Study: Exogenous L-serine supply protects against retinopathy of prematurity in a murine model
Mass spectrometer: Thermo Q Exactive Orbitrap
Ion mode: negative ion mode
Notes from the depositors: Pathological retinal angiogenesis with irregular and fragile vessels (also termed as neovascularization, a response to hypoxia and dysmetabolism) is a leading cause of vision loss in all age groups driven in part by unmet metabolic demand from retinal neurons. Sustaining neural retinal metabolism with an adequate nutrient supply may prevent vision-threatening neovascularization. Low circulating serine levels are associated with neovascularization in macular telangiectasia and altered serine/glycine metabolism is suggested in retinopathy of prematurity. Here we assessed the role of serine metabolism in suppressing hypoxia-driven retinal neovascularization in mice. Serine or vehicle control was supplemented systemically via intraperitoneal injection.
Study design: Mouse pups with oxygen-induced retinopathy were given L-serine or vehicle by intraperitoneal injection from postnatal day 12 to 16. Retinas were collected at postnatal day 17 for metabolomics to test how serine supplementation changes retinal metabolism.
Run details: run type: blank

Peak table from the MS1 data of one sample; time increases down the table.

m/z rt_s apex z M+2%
137.0393 679 5.7e4 - -
133.0322 679 4.6e4 - -
124.0060 681 2.2e6 1 3
297.9716 681 6.0e4 - -
79.9561 681 5.8e4 - -
106.0397 688 1.3e6 - -
109.0394 688 1.5e5 1 -
132.0553 688 1.0e5 1 -
145.0506 688 1.0e5 - -
163.0612 688 6.3e4 - -
146.0445 689 1.2e6 1 4
102.0548 689 1.1e5 - -
131.0350 689 8.7e4 - -
91.0289 689 7.4e4 1 -
168.0265 689 6.0e4 - -
121.0506 689 5.7e4 - -
92.0242 689 4.8e4 - -
122.0346 689 4.6e4 - -
133.0506 689 4.6e4 - -
128.0339 690 1.4e5 1 26
107.0350 692 4.9e5 1 -
132.0288 694 1.6e6 - -
88.0391 694 1.6e5 - -
118.0496 694 1.2e5 1 -
154.0108 696 6.7e4 - -
114.9350 700 2.1e5 - -
115.0024 703 9.3e4 - -
133.0128 706 1.2e6 1 -
156.9429 711 5.3e4 - -
114.9350 713 2.0e5 - -
274.1036 717 5.5e4 1 -
114.9350 720 2.1e5 - -
166.9824 720 1.6e5 - -
88.0391 724 2.7e5 1 -
130.0608 724 8.3e4 - -
298.1123 725 5.5e4 1 -
145.0605 728 2.3e6 1 -
127.0500 728 1.6e5 1 -
167.0425 728 1.1e5 - -
131.0449 729 1.9e5 1 -
319.0261 729 1.6e5 1 5
128.0340 729 9.8e4 - -
259.0215 733 9.2e4 1 -
252.9232 736 4.0e5 - -
312.8901 736 1.5e5 1 9
330.9006 736 7.9e4 1 10
174.9456 737 1.3e6 - -
234.9126 737 5.2e5 - -
138.9693 737 1.4e5 - -
235.9121 737 4.5e4 1 -
105.9346 739 2.5e5 - -
114.9349 739 2.2e5 - -
107.9328 739 1.1e5 - -
326.1867 739 8.5e4 - -
314.8791 743 4.1e5 - -
374.8459 743 8.1e4 1 8
254.9122 744 1.0e6 - -
296.8684 744 1.1e5 - -
409.1444 744 7.0e4 1 -
236.9016 746 5.7e5 - -
96.9507 746 4.6e4 - -
154.0608 748 5.7e4 - -
176.9346 750 7.7e5 - -
292.9225 750 1.7e5 - -
437.1758 750 5.2e4 1 -
96.9681 751 4.4e6 - -
78.9578 751 3.2e6 - -
194.9452 751 1.1e6 - -
334.8787 751 4.8e5 1 2
394.8454 751 1.4e5 1 7
414.8449 751 9.7e4 1 -
314.9043 751 7.6e4 - -
423.1601 751 7.3e4 - -
178.8829 751 6.1e4 - -
158.9240 751 6.1e4 - -
512.8220 751 5.9e4 - -
474.8118 751 4.6e4 1 -
303.0823 754 1.5e5 1 -
285.0719 754 5.6e4 1 -
92.0242 754 5.1e4 - -
148.0502 754 4.9e4 - -
401.0497 755 7.8e4 1 -
96.9854 757 5.4e4 - -
196.8936 758 2.8e5 - -
216.9272 758 1.0e5 - -
274.8713 758 8.9e4 - -
96.9763 758 5.1e4 - -
255.9118 759 4.5e4 - -
165.0391 763 6.1e4 - -
194.9046 765 1.6e5 - -
145.0506 765 9.0e4 - -
131.0349 766 9.1e4 1 -
88.9868 766 6.0e4 - -
114.9349 767 1.6e5 - -
194.9357 769 2.3e5 - -
254.9027 770 2.1e5 - -
96.9754 770 1.8e5 - -
236.8920 770 9.6e4 - -
216.9176 770 5.6e4 - -
96.9419 771 1.8e5 - -
194.9746 771 4.8e4 - -
107.0431 771 4.7e4 - -
176.9155 773 7.6e4 - -
96.9587 774 2.5e7 1 5
194.9262 774 6.8e6 1 8
195.9255 774 8.3e4 - -
259.8384 774 6.2e4 - -
275.0875 774 6.1e4 - -
196.8839 774 5.8e4 - -
232.8822 777 7.2e4 - -
156.9254 777 5.2e4 - -
194.9763 777 5.2e4 - -
336.8579 777 4.6e4 - -
96.9412 778 2.9e5 - -
114.9349 778 1.6e5 - -
194.8763 778 5.3e4 - -
97.9581 780 1.4e5 - -
79.9561 780 1.3e5 - -
216.9082 781 3.9e5 - -
96.9417 781 2.7e5 - -
118.9406 781 9.0e4 - -
175.9356 781 7.3e4 - -
236.8825 781 6.7e4 - -
254.8932 781 6.2e4 - -
96.9763 782 2.3e5 - -
174.9361 784 1.5e6 - -
252.9137 786 1.2e5 - -
270.9244 786 8.7e4 - -
140.0104 789 1.3e6 1 1
259.0214 789 7.9e4 1 -
228.9199 789 4.5e4 - -
88.9867 791 5.4e5 1 -
237.9876 791 7.5e4 - -
173.0078 791 5.8e4 - -
165.0391 791 4.5e4 - -
297.9544 792 4.8e4 - -
217.9879 794 1.0e5 - -
194.9452 794 7.0e4 - -
196.8935 794 5.1e4 - -
254.9123 796 1.1e5 - -
176.9346 796 5.9e4 - -
314.8791 796 5.0e4 - -
236.9016 798 6.5e4 - -
425.0797 805 7.0e4 1 10
174.9456 807 9.2e5 - -
114.9350 807 1.8e5 1 -
234.9126 810 4.3e5 - -
252.9232 810 3.7e5 - -
175.0234 814 4.5e4 - -
312.8901 816 1.5e5 - -
330.9006 816 8.6e4 - -
611.1440 823 4.6e5 1 7
305.0677 823 9.3e4 2 -
179.0548 825 1.9e5 1 -
192.0218 830 8.4e4 1 -
166.0530 830 4.6e4 - -
225.0982 831 6.8e4 1 -
191.0185 834 1.6e6 - -
111.0074 834 1.4e5 - -
194.9385 842 4.5e4 - -
328.0453 852 1.6e5 1 -
195.0497 852 6.5e4 - -
156.9429 871 4.8e4 - -
230.5285 894 7.8e4 2 -
163.0612 896 5.7e4 1 -
131.0350 897 8.3e4 - -
91.0290 897 5.7e4 - -
112.9359 898 3.3e5 - -
156.9429 901 5.7e4 - -
116.9272 912 8.3e5 - -
194.9046 912 7.8e5 - -
195.9045 912 9.5e4 1 -
117.9274 912 7.4e4 1 -
272.8823 914 6.1e4 - -
156.9429 918 6.0e4 - -
237.9066 919 4.5e4 - -
320.0614 944 2.0e6 1 2
302.0509 944 1.0e6 - -
240.0503 944 2.8e5 1 -
110.0234 944 1.4e5 - -
111.0075 944 4.7e4 - -
342.0432 945 1.7e5 1 -
94.9627 959 4.6e4 - -
292.8905 981 1.4e5 - -
94.9623 981 4.9e4 - -
156.9429 983 7.3e4 - -
120.0152 984 5.4e4 1 -
134.9718 984 5.2e4 - -
123.9007 986 5.4e4 - -
154.9460 987 1.5e6 - -
196.9930 987 3.6e5 - -
114.9350 987 1.9e5 - -
310.9011 987 1.0e5 - -
172.9566 988 2.9e6 - -
76.9688 988 9.2e5 - -
173.9562 988 2.6e5 - -
174.9534 988 1.7e5 - -
233.9231 988 7.2e4 - -
232.9236 990 4.8e5 - -
155.9456 990 1.3e5 1 -
